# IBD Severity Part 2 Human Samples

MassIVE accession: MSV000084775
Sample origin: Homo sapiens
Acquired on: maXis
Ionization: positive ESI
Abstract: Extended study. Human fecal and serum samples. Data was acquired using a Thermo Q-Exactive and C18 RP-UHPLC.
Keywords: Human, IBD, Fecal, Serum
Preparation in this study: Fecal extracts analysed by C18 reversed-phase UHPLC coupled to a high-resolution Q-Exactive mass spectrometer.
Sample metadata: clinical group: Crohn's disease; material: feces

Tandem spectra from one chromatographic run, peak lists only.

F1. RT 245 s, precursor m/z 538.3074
* 536.2897/34.1%
* 535.7906/69.4%
* 535.2874/100.0%
* 166.0900/15.5%
* 144.0764/15.4%
* 133.0860/20.3%
* 89.0595/17.3%

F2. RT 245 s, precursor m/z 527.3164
* 265.1629/8.3%
* 221.1385/20.6%
* 210.1161/18.5%
* 188.1031/35.2%
* 177.1118/61.6%
* 166.0898/53.9%
* 144.0767/77.8%
* 134.0894/8.3%
* 133.0858/100.0%
* 89.0599/65.2%

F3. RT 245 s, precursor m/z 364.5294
* 284.1377/23.8%
* 277.0992/80.0%
* 271.1359/35.8%
* 262.1240/43.3%
* 251.0781/84.4%
* 240.1102/57.6%
* 233.0712/100.0%
* 218.1009/81.4%
* 196.0863/71.6%
* 152.0603/24.9%

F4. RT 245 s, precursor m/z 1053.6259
* 1049.6370/63.3%
* 644.0112/100.0%

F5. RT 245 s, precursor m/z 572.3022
* 569.2955/3.1%
* 548.2739/3.2%
* 547.2797/11.2%
* 546.7798/31.2%
* 546.2808/47.6%
* 539.3038/14.1%
* 538.7974/48.4%
* 538.2953/100.0%
* 524.2603/5.1%
* 364.8575/2.7%

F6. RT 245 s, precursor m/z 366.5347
* 364.8552/100.0%
* 306.1528/23.7%
* 277.0977/96.9%
* 271.1317/45.9%
* 251.0778/38.3%
* 240.1120/48.7%
* 233.0704/57.9%
* 218.0989/35.0%
* 189.0424/33.2%
* 89.0576/34.7%

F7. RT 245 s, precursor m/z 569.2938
* 569.2985/16.1%
* 547.7740/8.6%
* 547.2808/25.4%
* 546.7794/40.3%
* 546.2783/100.0%
* 539.3062/6.1%
* 538.7995/43.6%
* 538.2948/95.8%
* 524.2698/7.9%
* 277.0952/5.5%

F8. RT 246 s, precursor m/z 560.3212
* 558.3037/37.1%
* 557.8027/84.1%
* 557.3009/100.0%
* 188.1032/18.1%
* 166.0900/18.2%
* 144.0765/29.6%
* 133.0854/26.3%
* 89.0596/29.4%

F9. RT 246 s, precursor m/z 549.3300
* 232.1289/10.6%
* 221.1384/20.5%
* 210.1155/16.3%
* 188.1032/35.7%
* 177.1120/59.8%
* 166.0897/59.4%
* 144.0768/85.9%
* 134.0888/6.5%
* 133.0856/100.0%
* 89.0595/70.6%

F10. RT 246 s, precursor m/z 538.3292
* 221.1380/9.8%
* 177.1119/45.8%
* 155.0991/21.2%
* 146.0939/14.0%
* 133.0858/100.0%
* 124.0806/24.5%
* 102.0673/25.3%
* 89.0596/52.8%
* 87.0442/8.9%
* 80.0548/12.1%

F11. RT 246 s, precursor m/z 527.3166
* 525.2837/16.5%
* 221.1401/11.1%
* 210.1180/19.1%
* 188.1045/22.9%
* 177.1134/38.5%
* 175.0944/8.2%
* 166.0903/30.4%
* 144.0764/45.2%
* 133.0857/100.0%
* 89.0581/29.8%

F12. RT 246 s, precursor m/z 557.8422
* 254.1396/17.7%
* 232.1294/18.1%
* 221.1388/21.6%
* 210.1153/22.1%
* 188.1022/43.8%
* 177.1117/51.9%
* 166.0887/66.4%
* 144.0767/65.9%
* 133.0856/100.0%
* 89.0595/66.0%

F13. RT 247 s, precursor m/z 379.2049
* 365.1483/31.5%
* 303.1110/42.1%
* 277.0966/94.0%
* 262.1245/39.2%
* 251.0830/74.2%
* 240.1116/100.0%
* 233.0708/73.5%
* 218.0991/82.7%
* 207.0535/52.2%
* 174.0725/31.1%

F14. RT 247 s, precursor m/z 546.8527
* 545.2870/10.3%
* 221.1386/20.2%
* 210.1157/19.0%
* 188.1027/35.1%
* 177.1119/58.5%
* 166.0904/51.1%
* 144.0770/71.8%
* 133.0855/100.0%
* 131.0707/8.5%
* 89.0597/69.5%

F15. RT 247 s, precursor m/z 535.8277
* 221.1384/9.8%
* 199.1261/7.9%
* 177.1122/43.2%
* 155.0995/20.9%
* 146.0937/11.7%
* 133.0857/100.0%
* 124.0808/22.8%
* 102.0677/20.5%
* 89.0594/60.0%
* 87.0437/7.8%

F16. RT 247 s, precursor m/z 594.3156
* 571.2949/3.1%
* 570.2890/3.1%
* 569.2957/15.5%
* 568.7939/37.4%
* 568.2908/50.8%
* 561.8162/7.6%
* 561.3110/24.0%
* 560.8126/56.2%
* 560.3094/100.0%
* 546.2780/3.4%

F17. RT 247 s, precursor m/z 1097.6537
* 673.1892/100.0%
* 644.0449/78.4%
* 643.9984/91.9%

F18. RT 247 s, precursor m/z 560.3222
* 557.8029/24.4%
* 557.2996/32.8%
* 221.1383/12.9%
* 199.1254/12.8%
* 177.1127/53.1%
* 155.0982/23.0%
* 133.0860/100.0%
* 124.0804/22.6%
* 102.0666/14.6%
* 89.0596/64.1%

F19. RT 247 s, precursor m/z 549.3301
* 232.1301/11.3%
* 221.1398/26.4%
* 210.1154/18.0%
* 188.1027/52.7%
* 177.1121/50.9%
* 166.0896/61.8%
* 144.0769/70.1%
* 133.0855/100.0%
* 131.0716/11.4%
* 89.0600/66.7%

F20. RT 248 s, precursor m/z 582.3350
* 580.3173/23.8%
* 579.8143/55.8%
* 579.3143/100.0%
* 188.1025/29.6%
* 177.1124/16.3%
* 166.0896/32.7%
* 144.0764/30.8%
* 133.0857/25.1%
* 89.0592/22.7%

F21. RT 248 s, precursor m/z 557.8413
* 221.1392/10.6%
* 177.1123/45.7%
* 155.0985/25.8%
* 146.0938/13.0%
* 133.0858/100.0%
* 124.0802/23.6%
* 102.0674/25.6%
* 89.0595/52.1%
* 87.0434/6.8%
* 80.0545/11.9%

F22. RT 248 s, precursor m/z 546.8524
* 545.2874/29.8%
* 283.1796/13.6%
* 221.1400/33.7%
* 210.1159/11.2%
* 188.1030/33.3%
* 177.1130/65.9%
* 166.0908/48.0%
* 144.0771/80.2%
* 133.0864/100.0%
* 89.0603/50.2%

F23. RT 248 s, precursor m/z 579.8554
* 254.1381/11.6%
* 232.1303/11.2%
* 210.1151/26.1%
* 188.1031/46.5%
* 177.1120/48.3%
* 166.0900/51.1%
* 144.0763/63.2%
* 133.0860/100.0%
* 89.0600/83.2%
* 87.0432/11.6%

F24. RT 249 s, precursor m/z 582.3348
* 580.3155/21.9%
* 579.8175/64.7%
* 579.3150/100.0%
* 221.1400/13.4%
* 177.1120/26.3%
* 166.0902/18.2%
* 144.0761/23.6%
* 133.0857/52.1%
* 89.0597/26.4%

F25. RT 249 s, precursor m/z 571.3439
* 254.1411/9.3%
* 232.1296/16.3%
* 221.1384/17.7%
* 210.1159/24.7%
* 188.1039/43.1%
* 177.1117/49.7%
* 166.0902/60.9%
* 144.0770/77.5%
* 133.0858/100.0%
* 89.0595/59.3%

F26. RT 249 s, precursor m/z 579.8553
* 232.1283/9.5%
* 221.1392/17.1%
* 188.1054/9.4%
* 177.1118/41.7%
* 166.0904/19.9%
* 155.0997/12.7%
* 144.0775/22.6%
* 133.0862/100.0%
* 124.0817/18.7%
* 89.0597/48.7%

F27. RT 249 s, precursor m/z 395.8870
* 394.2071/53.5%
* 393.8720/100.0%
* 277.0957/12.0%
* 251.0824/17.3%
* 240.1119/11.1%
* 218.0968/12.8%
* 177.1113/15.3%
* 133.0850/20.3%
* 102.0683/14.2%
* 89.0601/20.6%

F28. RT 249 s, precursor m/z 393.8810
* 321.1238/45.5%
* 277.0951/42.7%
* 251.0815/37.2%
* 240.1129/53.4%
* 196.0855/41.4%
* 177.1116/30.9%
* 133.0863/94.3%
* 124.0789/50.3%
* 102.0675/33.8%
* 89.0607/100.0%

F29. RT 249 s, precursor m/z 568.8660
* 567.2994/23.2%
* 232.1301/9.1%
* 221.1385/13.8%
* 210.1179/17.2%
* 188.1035/31.3%
* 177.1119/62.9%
* 166.0904/46.9%
* 144.0772/54.3%
* 133.0859/100.0%
* 89.0597/55.9%

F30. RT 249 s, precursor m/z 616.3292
* 614.3350/15.7%
* 613.8250/10.2%
* 613.3259/46.0%
* 612.8246/36.1%
* 590.8048/18.3%
* 590.3069/51.7%
* 583.8268/11.1%
* 583.3337/18.5%
* 582.8206/54.4%
* 582.3213/100.0%

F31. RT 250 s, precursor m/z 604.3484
* 602.3337/31.3%
* 601.8294/55.1%
* 601.3268/100.0%
* 210.1161/22.8%
* 188.1038/26.7%
* 177.1118/30.3%
* 166.0888/27.4%
* 144.0766/27.8%
* 133.0863/48.1%
* 89.0596/30.7%

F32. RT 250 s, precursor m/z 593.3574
* 232.1289/15.7%
* 221.1376/28.6%
* 210.1158/36.0%
* 188.1028/50.5%
* 177.1125/55.7%
* 166.0902/65.2%
* 144.0767/81.0%
* 133.0857/100.0%
* 117.0914/6.9%
* 89.0596/61.7%

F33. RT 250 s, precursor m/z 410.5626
* 408.8838/100.0%
* 393.8676/9.2%
* 321.1192/9.4%
* 277.0983/17.5%
* 262.1211/16.4%
* 251.0804/9.5%
* 233.0704/11.5%
* 218.0966/15.7%
* 133.0854/17.9%
* 89.0605/27.0%

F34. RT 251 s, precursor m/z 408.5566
* 406.2136/57.5%
* 393.8714/47.1%
* 365.1486/50.3%
* 277.0953/86.5%
* 240.1137/53.2%
* 207.0538/45.7%
* 196.0884/77.9%
* 177.1101/37.6%
* 133.0861/88.5%
* 89.0598/100.0%

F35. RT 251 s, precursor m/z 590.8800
* 589.3142/9.4%
* 232.1292/17.6%
* 221.1392/14.7%
* 210.1159/27.3%
* 188.1031/42.0%
* 177.1117/38.6%
* 166.0902/54.0%
* 144.0768/59.2%
* 133.0857/100.0%
* 89.0594/68.4%

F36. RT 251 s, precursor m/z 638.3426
* 635.8366/6.3%
* 635.3376/13.7%
* 634.8375/22.6%
* 613.3169/9.5%
* 612.8202/33.3%
* 612.3218/36.2%
* 605.8347/6.6%
* 605.3346/15.2%
* 604.8361/41.7%
* 604.3327/100.0%

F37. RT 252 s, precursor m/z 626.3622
* 624.3505/20.5%
* 624.0333/28.8%
* 623.8438/45.4%
* 623.3401/77.7%
* 623.0319/100.0%
* 188.1026/26.0%
* 166.0904/26.3%
* 144.0771/23.5%
* 133.0859/29.9%
* 89.0599/24.7%

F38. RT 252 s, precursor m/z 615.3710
* 254.1420/13.7%
* 232.1286/22.8%
* 221.1369/23.3%
* 210.1161/38.7%
* 188.1030/52.8%
* 177.1118/53.9%
* 166.0895/77.8%
* 144.0767/67.6%
* 133.0856/100.0%
* 89.0598/58.2%

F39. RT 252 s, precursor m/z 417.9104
* 221.1395/32.3%
* 196.0842/24.7%
* 188.1033/29.1%
* 177.1118/61.3%
* 174.0714/18.4%
* 166.0902/28.6%
* 144.0764/59.8%
* 137.0615/25.1%
* 133.0858/100.0%
* 89.0595/69.8%

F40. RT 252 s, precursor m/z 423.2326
* 420.7367/100.0%
* 420.2341/50.5%
* 262.1252/41.2%
* 196.0877/22.8%
* 177.1101/37.6%
* 166.0916/35.7%
* 161.0704/20.9%
* 144.0764/22.5%
* 133.0864/67.8%
* 89.0601/75.5%

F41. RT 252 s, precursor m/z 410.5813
* 408.8760/12.9%
* 393.2106/10.1%
* 221.1402/13.9%
* 177.1104/25.1%
* 146.0933/9.8%
* 144.0768/20.5%
* 133.0856/100.0%
* 124.0786/18.9%
* 102.0675/14.2%
* 89.0595/76.3%

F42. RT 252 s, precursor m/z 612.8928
* 611.3251/14.3%
* 232.1291/20.0%
* 221.1394/28.7%
* 210.1156/20.1%
* 188.1034/65.9%
* 177.1114/45.3%
* 166.0901/84.1%
* 144.0770/77.4%
* 133.0857/100.0%
* 89.0596/54.8%

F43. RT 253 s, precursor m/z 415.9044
* 331.1730/15.6%
* 196.0854/18.8%
* 177.1122/35.5%
* 174.0735/15.8%
* 133.0848/100.0%
* 124.0801/28.4%
* 102.0684/53.3%
* 89.0599/61.8%
* 80.0550/35.2%
* 73.0281/37.4%

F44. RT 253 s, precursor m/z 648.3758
* 648.3783/100.0%
* 646.3766/1.1%
* 645.8708/2.2%
* 645.3689/3.1%
* 210.1203/0.8%
* 177.1166/1.1%
* 166.0947/1.4%
* 144.0804/1.4%
* 133.0893/1.8%
* 89.0615/1.5%

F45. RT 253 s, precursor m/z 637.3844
* 254.1481/17.1%
* 232.1346/30.3%
* 221.1443/20.8%
* 210.1213/31.7%
* 188.1080/66.0%
* 177.1159/59.8%
* 166.0946/79.9%
* 144.0806/69.2%
* 133.0893/100.0%
* 89.0620/50.9%

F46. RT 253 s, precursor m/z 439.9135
* 439.9158/100.0%
* 438.2429/44.7%
* 437.9104/67.8%
* 423.2308/2.2%
* 251.0852/2.2%
* 177.1165/2.2%
* 166.0930/2.1%
* 144.0809/3.1%
* 133.0887/4.9%
* 89.0622/2.8%

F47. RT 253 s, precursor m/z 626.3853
* 624.0480/17.4%
* 623.0488/55.0%
* 221.1447/20.8%
* 199.1302/16.6%
* 177.1165/63.1%
* 155.1033/29.8%
* 146.0965/12.7%
* 133.0895/100.0%
* 124.0838/17.5%
* 89.0620/52.3%

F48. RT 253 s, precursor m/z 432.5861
* 310.1392/22.6%
* 196.0883/18.9%
* 188.1112/14.1%
* 177.1178/50.2%
* 174.0756/13.2%
* 166.0952/40.4%
* 144.0804/56.1%
* 137.0658/13.8%
* 133.0897/100.0%
* 89.0620/65.4%

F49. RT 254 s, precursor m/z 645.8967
* 644.0302/58.8%
* 232.1367/15.9%
* 221.1431/24.2%
* 210.1209/27.7%
* 188.1077/39.8%
* 177.1165/53.8%
* 166.0941/44.4%
* 144.0805/31.0%
* 133.0891/100.0%
* 89.0621/40.9%

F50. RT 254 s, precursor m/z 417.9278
* 177.1200/32.1%
* 144.0813/8.8%
* 133.0893/81.2%
* 124.0841/34.6%
* 111.0748/9.0%
* 102.0697/57.6%
* 89.0625/100.0%
* 87.0461/10.2%
* 80.0566/61.1%
* 73.0312/47.9%

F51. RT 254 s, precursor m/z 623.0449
* 623.0487/100.0%
* 558.0329/23.0%
* 541.0223/9.7%
* 540.0209/73.1%
* 478.0021/25.5%
* 476.0042/11.8%
* 455.9984/10.2%
* 393.9815/9.5%
* 133.0893/12.9%
* 89.0619/19.8%

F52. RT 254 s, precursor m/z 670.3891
* 668.4170/45.0%
* 667.8995/55.5%
* 667.3959/100.0%
* 210.1243/27.1%
* 188.1135/39.5%
* 177.1213/25.7%
* 166.0970/33.0%
* 144.0825/28.4%
* 133.0919/67.7%
* 89.0643/32.8%

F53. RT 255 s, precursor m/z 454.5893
* 452.9291/100.0%
* 437.9217/4.6%
* 262.1364/2.7%
* 188.1123/2.6%
* 177.1200/4.0%
* 166.0983/3.1%
* 144.0830/6.3%
* 133.0908/3.4%
* 89.0640/4.2%

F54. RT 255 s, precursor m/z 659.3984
* 254.1555/10.9%
* 232.1401/22.2%
* 221.1476/22.0%
* 210.1257/34.3%
* 188.1114/53.9%
* 177.1199/42.1%
* 166.0975/66.5%
* 144.0834/58.6%
* 133.0919/100.0%
* 89.0638/52.0%

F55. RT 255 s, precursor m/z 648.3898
* 648.3917/100.0%
* 221.1473/22.2%
* 199.1331/16.8%
* 177.1199/59.4%
* 168.1150/9.5%
* 155.1063/27.9%
* 133.0918/99.9%
* 124.0866/17.4%
* 102.0716/9.6%
* 89.0636/44.0%

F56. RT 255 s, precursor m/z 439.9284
* 439.9229/23.1%
* 437.9175/18.8%
* 221.1501/18.5%
* 177.1196/44.3%
* 166.0978/21.3%
* 144.0826/34.3%
* 133.0919/100.0%
* 124.0855/23.5%
* 89.0640/93.8%
* 80.0580/17.1%

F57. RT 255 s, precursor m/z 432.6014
* 221.1497/6.3%
* 177.1205/46.0%
* 146.1009/10.7%
* 133.0914/100.0%
* 124.0863/38.5%
* 102.0716/36.6%
* 89.0637/61.9%
* 87.0503/7.6%
* 80.0583/22.0%
* 73.0316/14.3%

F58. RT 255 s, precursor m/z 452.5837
* 438.2490/22.4%
* 437.9215/42.2%
* 221.1450/17.9%
* 188.1100/15.3%
* 177.1203/69.9%
* 166.0984/27.7%
* 144.0830/38.5%
* 133.0922/93.4%
* 102.0736/16.6%
* 89.0643/100.0%

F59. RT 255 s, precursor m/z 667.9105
* 667.9156/48.8%
* 232.1397/23.0%
* 221.1487/33.8%
* 210.1250/32.0%
* 188.1120/43.7%
* 177.1206/54.1%
* 166.0977/39.1%
* 144.0827/24.0%
* 133.0915/100.0%
* 89.0632/65.6%

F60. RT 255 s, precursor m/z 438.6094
* 393.2267/15.4%
* 221.1471/11.3%
* 177.1192/42.5%
* 144.0830/27.1%
* 133.0918/100.0%
* 124.0855/29.7%
* 102.0727/32.3%
* 89.0638/83.2%
* 80.0584/13.5%
* 73.0323/14.6%
